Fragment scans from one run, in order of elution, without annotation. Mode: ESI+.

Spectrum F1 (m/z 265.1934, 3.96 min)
95.055 30
99.054 46
103.053 41
107.090 32
109.877 34
110.097 75
110.923 35
121.100 38
122.019 33
131.087 42
141.110 37
167.070 33
175.160 36
185.025 44
187.149 100
191.025 38
199.104 46
202.070 41
205.161 32
207.065 34
214.073 44
215.044 44
222.185 59
235.105 48
247.178 33
249.153 44
252.257 31
263.131 50

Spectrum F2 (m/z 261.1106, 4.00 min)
97.009 78
103.075 60
120.975 71
121.100 93
131.085 100
139.028 84
142.017 11
143.961 71
177.178 82
187.148 56
193.002 67
193.066 47
200.046 85
200.990 69
208.065 73
209.155 78
219.016 64
224.102 78
231.110 55
233.281 93
246.103 47
259.121 89

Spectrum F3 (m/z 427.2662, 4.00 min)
95.047 16
125.094 15
173.060 14
174.066 15
179.061 15
182.107 13
183.059 17
193.060 21
209.121 16
221.068 13
235.084 14
261.140 15
272.175 17
325.234 18
329.100 17
349.197 14
351.181 14
369.089 13
383.222 18
384.192 18
393.296 16
395.137 18
401.129 16
420.223 22
425.084 15
425.247 31
425.286 23
427.268 100

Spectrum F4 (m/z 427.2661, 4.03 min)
142.953 5
180.077 4
187.123 5
209.080 5
241.071 5
249.144 4
251.130 5
266.187 5
282.124 5
295.194 5
299.156 6
303.118 4
314.144 5
331.223 4
338.085 4
340.152 5
364.956 5
369.203 5
386.120 9
393.215 6
395.279 5
402.142 4
411.245 5
411.660 5
425.211 12
425.248 12
425.287 5
427.265 100

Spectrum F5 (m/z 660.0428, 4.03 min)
133.088 72
202.959 72
205.045 64
221.128 100
288.179 66
328.126 59
343.098 66
419.143 70
426.233 63
459.139 61
476.745 71
479.430 83
485.567 76
566.264 79
589.682 76
636.269 84
636.625 93
645.817 62
656.537 83
657.321 64
657.403 87
657.664 76
657.718 79
657.930 71
658.180 72
658.348 75
658.386 76
658.457 75

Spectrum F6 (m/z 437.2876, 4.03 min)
118.926 22
154.053 19
155.075 20
161.065 18
167.067 18
195.131 23
217.144 19
226.049 18
227.058 19
231.031 18
263.169 17
268.142 23
280.085 18
293.173 19
295.153 24
307.126 17
307.192 18
308.026 21
319.087 25
332.122 20
349.163 27
380.228 19
383.152 20
401.268 22
417.264 18
435.229 85
435.264 44
437.285 100

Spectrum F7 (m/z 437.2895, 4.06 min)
146.036 27
156.055 32
162.102 27
189.058 26
193.999 26
216.140 24
225.113 31
227.196 30
248.736 24
249.122 38
277.089 24
278.748 29
281.115 32
306.345 23
309.211 24
319.148 23
319.190 38
347.154 25
355.146 26
368.103 23
373.706 24
394.900 26
402.298 25
417.316 24
435.167 27
435.235 91
435.272 71
437.287 100

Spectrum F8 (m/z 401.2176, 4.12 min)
108.093 22
118.086 17
135.044 23
138.131 17
165.018 18
167.067 22
168.111 21
195.115 21
213.110 25
243.134 25
244.040 26
245.077 21
245.136 22
264.077 21
306.101 18
307.199 18
319.155 20
325.170 19
325.202 19
340.181 22
350.112 21
362.125 20
383.144 20
383.253 25
384.216 19
384.290 27
389.410 26
401.216 100

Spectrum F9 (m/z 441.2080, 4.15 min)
107.075 7
121.100 7
149.097 8
158.081 8
178.011 6
178.053 8
193.124 7
195.098 7
204.137 7
205.096 8
245.198 6
271.122 6
278.070 8
289.163 6
293.245 7
324.165 6
329.075 8
349.211 7
351.218 7
355.243 6
378.108 7
380.127 6
393.177 6
405.236 7
407.278 6
439.243 7
439.255 6
441.211 100

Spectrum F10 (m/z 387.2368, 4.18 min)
97.105 31
105.071 20
109.099 45
114.053 21
177.091 22
196.089 22
205.068 24
225.155 20
239.175 21
243.161 25
246.075 22
249.153 23
249.933 21
266.245 22
291.075 20
296.087 24
333.250 20
337.120 20
340.119 26
349.200 22
349.241 20
351.220 21
359.241 24
369.234 22
372.172 21
385.160 21
385.260 20
387.241 100

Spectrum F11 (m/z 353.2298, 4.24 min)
79.933 3
88.049 10
148.049 9
187.147 2
198.084 11
202.112 7
213.773 6
251.158 9
261.197 8
267.188 9
291.822 3
298.736 4
303.894 9
307.237 10
324.097 9
333.152 4
333.196 4
348.230 4
351.172 7
351.218 11
353.229 100

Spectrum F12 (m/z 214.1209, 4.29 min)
105.012 50
128.990 32
135.086 100
159.015 63
184.095 88
195.062 93
212.092 68
214.117 68

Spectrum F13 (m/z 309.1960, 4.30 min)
112.997 59
135.042 100
136.915 81
137.132 62
162.098 65
173.007 62
173.114 51
181.102 51
182.825 49
189.020 62
191.152 55
193.088 51
215.114 55
215.196 62
221.000 69
235.114 51
249.145 80
273.187 70
275.098 59
275.121 49
275.200 58
280.858 55
286.105 70
292.193 50
307.118 55
307.143 55
307.190 59
307.220 57

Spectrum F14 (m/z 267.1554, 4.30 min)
83.868 7
103.055 9
119.085 19
120.051 18
135.044 21
150.068 19
161.090 15
187.139 17
190.830 4
192.135 24
198.092 25
198.112 10
205.025 19
213.093 22
220.101 22
220.953 22
221.101 21
222.031 7
225.950 19
237.111 20
247.187 16
251.164 14
265.146 22
267.157 100

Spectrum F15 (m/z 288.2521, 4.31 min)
96.058 33
100.897 53
103.968 5
128.067 37
128.108 56
144.107 40
169.165 41
216.201 39
217.191 35
223.224 48
252.234 100
255.192 47
258.128 58
269.176 41
273.220 45
286.229 45

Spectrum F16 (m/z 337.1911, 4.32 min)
111.080 42
149.058 50
151.001 27
153.020 38
163.107 28
175.079 24
175.110 30
197.024 36
221.030 52
223.049 29
224.085 32
227.163 31
235.108 52
236.101 32
237.083 38
240.124 35
243.730 26
249.053 40
272.885 46
277.138 41
285.143 32
293.173 28
305.169 50
317.216 33
320.276 36
335.139 55
335.206 51
337.194 100

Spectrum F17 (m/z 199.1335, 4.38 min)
98.094 34
107.081 47
124.985 28
125.097 100
136.082 47
141.138 31
152.961 43
153.091 13
169.080 43
199.136 38

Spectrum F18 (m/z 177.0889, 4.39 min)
100.077 32
142.124 43
158.124 35
159.025 22
161.057 29
177.091 100

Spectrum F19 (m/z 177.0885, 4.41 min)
102.097 86
131.831 28
140.119 92
158.121 100
158.960 88
159.960 76
170.064 70
175.150 82

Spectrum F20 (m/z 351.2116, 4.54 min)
135.128 8
141.991 11
151.074 8
160.131 10
181.123 8
186.805 7
191.025 8
192.146 7
203.115 9
209.080 9
217.109 9
219.128 8
234.928 8
237.114 8
272.181 8
277.261 8
280.161 8
291.194 9
304.168 9
305.169 9
311.223 7
332.245 11
333.200 13
346.661 8
349.025 8
349.141 9
349.200 24
351.214 100

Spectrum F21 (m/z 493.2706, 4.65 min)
91.882 69
109.080 77
125.020 63
127.076 68
130.084 74
147.116 69
153.089 73
192.088 63
195.104 82
199.121 92
221.145 71
256.144 84
293.149 71
303.104 68
303.142 89
307.178 68
309.162 69
350.197 65
357.362 76
437.203 74
441.307 92
449.164 69
459.309 74
469.154 79
490.268 65
490.724 100
491.160 74
491.270 82

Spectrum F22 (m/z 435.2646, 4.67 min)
95.105 24
145.066 17
227.139 21
231.116 13
232.843 15
249.128 14
262.060 11
275.128 15
306.136 22
315.995 21
317.177 11
320.186 13
327.928 19
335.182 17
336.189 17
339.191 18
377.251 17
377.327 17
386.908 11
389.131 19
394.196 12
414.240 16
415.245 14
419.241 15
430.686 17
432.265 21
433.257 27
435.267 100

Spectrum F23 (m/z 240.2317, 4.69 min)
125.899 11
139.073 19
147.116 19
163.076 21
164.150 10
169.082 31
175.050 7
193.091 32
199.032 33
200.139 30
208.117 23
218.104 23
221.068 30
230.112 30
240.233 100

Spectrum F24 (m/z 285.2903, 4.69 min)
109.103 23
115.054 10
117.091 17
125.096 7
151.150 21
158.078 11
183.178 24
194.007 20
203.859 18
205.158 20
209.129 14
222.185 17
223.097 17
225.914 18
226.112 19
239.147 12
240.164 17
240.233 56
241.210 5
241.242 25
247.244 19
266.080 21
283.155 22
285.292 100

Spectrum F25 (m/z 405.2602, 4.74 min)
125.023 31
125.098 27
149.056 29
171.983 30
175.073 31
186.106 27
193.132 26
193.971 28
202.118 38
245.080 44
249.163 43
297.133 32
300.169 40
303.114 33
340.277 32
347.284 29
359.143 30
370.187 35
372.265 35
385.235 28
387.218 27
388.288 31
389.266 33
393.094 31
402.709 41
403.180 27
403.225 48
405.265 100

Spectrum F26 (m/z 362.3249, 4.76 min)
91.054 26
135.012 29
137.064 34
147.077 28
168.901 26
172.074 29
196.999 27
199.012 22
209.051 23
215.143 22
225.126 28
247.053 22
249.219 26
250.093 36
256.257 41
291.194 30
301.160 28
302.944 28
303.190 24
312.207 27
327.258 30
329.134 32
329.202 18
343.135 26
347.191 28
347.236 28
360.321 35
362.324 100

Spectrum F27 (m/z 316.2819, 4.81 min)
91.056 45
114.061 28
132.007 29
168.051 34
189.121 51
197.183 23
200.108 19
201.106 34
207.113 39
217.071 25
218.119 35
237.196 33
250.257 47
251.193 32
253.954 29
258.218 29
273.138 44
279.193 15
279.223 31
280.198 37
280.264 100
281.192 22
284.146 50
285.093 18
297.204 27
298.276 46
301.094 31
314.281 38

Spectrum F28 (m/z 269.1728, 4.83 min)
95.000 23
95.086 32
99.040 28
109.099 32
123.083 31
127.078 34
129.060 26
160.116 21
168.072 34
177.009 36
178.176 42
191.149 36
195.117 18
197.051 20
206.161 24
223.085 27
223.127 59
224.128 35
225.863 15
233.230 37
240.043 26
249.175 33
251.114 40
251.240 24
254.249 27
267.126 26
267.159 100
269.171 57

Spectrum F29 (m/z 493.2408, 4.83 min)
105.067 10
109.061 9
125.094 8
125.903 7
185.087 8
204.111 9
209.788 11
221.180 10
241.136 9
248.174 12
249.150 9
257.119 8
263.150 9
273.154 10
282.986 9
285.180 8
287.160 8
320.229 8
323.092 9
348.148 8
351.133 12
351.252 8
441.964 9
474.262 12
476.280 7
490.286 7
491.276 21
493.244 100

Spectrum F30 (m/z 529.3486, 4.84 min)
83.037 62
91.126 52
102.069 95
136.929 60
171.104 67
192.991 52
195.140 60
211.070 64
220.078 56
227.079 62
291.136 66
296.241 73
301.097 51
320.995 52
359.207 52
366.207 81
373.187 48
379.228 52
417.226 56
431.153 62
466.111 56
471.341 53
475.329 69
492.277 53
511.355 59
514.751 52
526.256 60
529.354 100

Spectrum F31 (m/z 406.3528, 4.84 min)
99.040 20
146.070 23
159.113 22
179.069 27
181.115 23
202.118 30
220.022 28
221.053 29
256.268 44
257.023 19
281.105 27
314.705 29
322.377 24
325.166 21
338.927 24
339.264 25
341.232 23
344.325 24
349.103 34
357.260 25
363.209 21
368.236 20
369.123 22
387.253 22
388.333 25
389.237 22
403.200 20
406.351 100

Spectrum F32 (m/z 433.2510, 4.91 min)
101.925 24
121.102 20
151.075 25
161.107 27
186.136 20
209.088 21
210.195 25
216.119 20
221.112 21
243.158 23
243.205 21
251.098 47
262.076 21
262.227 21
271.119 21
277.178 19
280.951 19
327.157 20
335.182 24
342.910 20
358.254 25
373.275 19
381.051 25
394.702 25
413.054 22
431.194 25
431.244 25
433.253 100

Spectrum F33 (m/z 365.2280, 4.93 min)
109.063 27
191.914 24
203.171 39
210.051 29
221.115 24
223.135 27
236.753 16
245.002 25
291.163 12
294.125 48
302.179 31
304.192 19
313.115 47
321.131 19
347.228 32
349.181 28
350.220 26
363.218 48
363.265 28
365.228 100

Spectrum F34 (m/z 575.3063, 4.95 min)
111.116 44
125.060 42
135.079 39
199.093 39
213.110 47
221.139 43
247.165 39
277.752 46
296.166 53
297.201 43
321.162 52
380.211 50
387.214 59
415.233 58
417.214 44
459.283 39
463.254 41
520.224 49
523.324 40
526.503 43
527.005 44
527.516 38
537.320 39
539.285 69
540.267 53
557.296 44
573.298 76
575.314 100

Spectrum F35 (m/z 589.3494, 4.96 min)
109.069 88
151.081 70
171.112 71
190.124 80
201.072 64
207.928 83
211.105 67
213.105 64
231.034 67
241.130 74
247.056 73
268.171 73
275.124 100
305.168 64
307.136 70
359.188 68
365.237 70
383.218 71
424.087 83
463.232 74
491.165 83
526.493 73
541.202 68
568.339 91
569.280 79
571.332 65
586.349 89
587.302 91

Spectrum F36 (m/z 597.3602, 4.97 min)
76.049 29
111.040 22
159.113 28
164.043 21
177.054 21
177.117 23
191.074 23
220.093 21
223.126 24
231.125 25
254.090 26
267.025 30
298.269 21
301.173 25
310.279 21
337.193 21
371.133 24
411.244 24
417.059 23
437.236 25
502.034 21
525.169 27
542.392 29
549.250 22
588.310 21
594.313 29
595.347 54
597.357 100

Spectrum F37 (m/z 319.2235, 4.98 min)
113.063 40
121.095 57
151.106 63
155.107 70
155.134 30
180.104 47
185.046 48
200.074 49
202.981 34
228.966 48
237.227 49
244.084 55
257.010 52
261.065 41
267.129 52
274.198 33
279.223 43
281.068 37
281.111 57
282.270 100
283.140 30
283.224 33
284.193 49
297.143 59
303.197 37
306.223 39
317.170 45
317.209 53

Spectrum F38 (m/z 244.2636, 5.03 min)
111.082 22
115.024 22
117.891 5
139.073 22
151.112 19
169.056 16
191.837 14
198.860 21
203.174 14
211.137 14
220.973 23
226.118 24
226.252 28
242.135 26
242.290 15
244.266 100

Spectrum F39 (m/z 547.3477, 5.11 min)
103.053 61
125.093 98
158.945 52
170.062 56
177.096 56
201.151 62
214.895 52
225.881 67
253.111 54
290.094 51
294.179 56
329.685 60
343.205 56
349.200 77
359.246 100
360.257 57
363.224 54
369.225 93
369.264 62
371.252 59
387.235 54
415.245 56
451.068 62
508.485 70
528.348 68
531.308 54
545.343 61
545.401 57

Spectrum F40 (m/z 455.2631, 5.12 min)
175.801 13
189.121 13
206.916 17
215.064 12
226.917 17
231.094 17
235.184 13
239.125 13
239.162 13
245.151 17
269.058 13
292.227 14
295.218 15
301.208 17
312.189 16
353.198 15
357.177 15
360.978 15
379.127 15
395.251 14
411.425 16
413.143 13
419.236 15
439.273 13
443.203 15
453.098 13
453.327 13
455.259 100

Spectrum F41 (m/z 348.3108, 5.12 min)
80.106 21
97.964 5
135.010 9
177.003 5
209.063 16
245.117 19
249.150 11
254.947 17
254.995 24
258.058 11
265.110 14
266.106 15
272.066 12
275.095 16
287.075 10
287.210 17
288.226 18
289.220 16
290.135 14
312.286 16
323.059 7
330.303 24
331.234 12
331.302 10
332.198 11
332.223 9
345.817 12
348.306 100

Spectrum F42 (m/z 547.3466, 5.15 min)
125.096 60
131.007 50
155.112 74
191.069 64
199.141 54
229.168 49
234.190 51
284.099 56
327.132 77
366.158 62
393.864 60
399.194 56
410.255 53
420.431 58
433.306 73
467.280 50
469.244 81
490.270 60
491.487 74
503.292 63
526.342 50
526.493 51
527.289 62
527.345 60
544.292 92
544.415 54
545.311 67
545.352 100

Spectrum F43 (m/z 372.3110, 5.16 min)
128.024 13
153.838 11
183.126 13
232.864 10
233.120 10
253.006 14
253.216 33
254.188 11
254.223 10
290.935 12
301.156 8
307.146 11
313.215 52
314.214 16
315.217 9
319.186 11
319.656 8
328.656 11
332.145 10
337.262 10
340.163 17
340.222 10
341.655 13
341.945 15
353.243 11
354.268 9
370.167 11
372.309 100

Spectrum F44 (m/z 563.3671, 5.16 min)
125.094 36
175.078 32
236.104 37
245.145 39
261.149 31
286.880 42
295.190 32
297.242 33
321.159 35
365.222 31
392.365 30
395.972 38
401.156 31
402.273 30
406.230 32
421.252 30
447.272 58
449.239 32
451.482 31
498.509 39
505.304 41
525.991 35
530.326 31
540.716 37
543.335 30
553.306 33
561.277 100
561.347 47

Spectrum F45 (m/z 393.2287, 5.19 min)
125.061 52
135.086 59
149.025 68
151.099 52
162.051 68
183.135 73
191.149 65
205.119 82
214.111 68
214.166 71
216.017 71
235.991 64
243.000 65
294.138 65
309.169 77
314.186 79
333.054 68
352.092 65
374.187 74
377.196 58
377.223 100
390.235 62
390.263 95
391.150 64
391.172 58
391.249 74
391.364 53
393.226 71

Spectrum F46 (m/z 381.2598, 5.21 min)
145.045 22
147.116 21
157.084 19
162.064 22
173.919 19
191.143 17
240.034 27
256.140 24
263.150 15
265.185 15
268.957 20
287.163 30
292.938 18
297.115 22
297.249 34
302.003 19
303.929 9
317.773 17
320.179 22
344.205 15
345.284 18
349.185 21
364.249 10
365.241 16
379.164 27
379.213 17
379.245 50
381.259 100

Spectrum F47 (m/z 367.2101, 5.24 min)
131.089 24
144.097 31
167.137 22
181.085 25
197.079 30
211.093 25
223.105 26
238.142 16
249.137 20
260.869 7
275.207 26
277.095 21
302.719 34
308.256 25
311.181 25
321.994 20
332.245 19
347.258 15
349.244 14
352.159 27
361.724 18
363.789 7
364.792 12
365.134 47
365.192 19
365.232 51
367.205 100

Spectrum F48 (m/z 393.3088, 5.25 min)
161.985 12
163.117 10
173.133 16
185.117 16
193.124 13
217.159 9
219.013 14
223.159 11
249.147 16
258.017 9
259.226 12
262.979 9
268.261 42
290.257 11
297.067 11
303.232 12
331.187 12
333.171 11
335.197 9
335.755 10
352.977 10
359.241 15
367.244 11
375.721 11
386.200 12
391.245 18
391.313 13
393.307 100

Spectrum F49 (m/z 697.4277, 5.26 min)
102.067 21
122.063 18
133.100 18
137.057 19
211.820 21
238.139 23
239.101 20
273.180 19
281.146 20
299.163 18
339.077 18
392.483 22
411.248 17
421.272 20
435.249 17
444.247 18
477.331 17
509.317 31
510.336 35
586.198 23
608.149 17
620.698 21
651.442 17
694.340 18
694.660 20
695.385 23
695.440 19
697.426 100

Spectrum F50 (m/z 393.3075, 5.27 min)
123.041 17
123.118 17
149.092 18
164.921 13
171.104 16
188.020 15
208.019 12
210.218 20
227.163 14
235.927 14
237.221 17
241.074 13
249.159 14
268.260 25
269.264 16
290.155 16
290.254 16
292.969 14
299.232 17
309.180 12
330.709 20
349.319 17
362.773 16
384.200 15
391.148 16
391.207 16
391.242 20
393.309 100

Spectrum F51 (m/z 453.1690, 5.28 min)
86.913 19
126.883 10
155.144 15
210.137 11
217.124 12
240.133 10
241.102 10
251.168 14
258.967 10
259.210 11
307.680 16
308.110 11
311.093 13
322.670 11
331.977 14
365.884 13
366.219 11
377.292 11
379.716 12
385.927 12
432.241 10
436.280 12
437.399 13
446.262 12
451.273 11
451.314 11
451.355 12
453.169 100

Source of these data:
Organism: Homo sapiens
MS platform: maXis
Study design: Skin swabs from many body sites of two healthy volunteers were analysed by LC-MS/MS to map the molecular composition of the skin surface in 3D. Beauty products used by the subjects and blanks are also included.
Extract: ethanol-water (1:1)
Method: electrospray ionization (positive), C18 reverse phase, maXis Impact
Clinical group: healthy
Material: skin swab
Project: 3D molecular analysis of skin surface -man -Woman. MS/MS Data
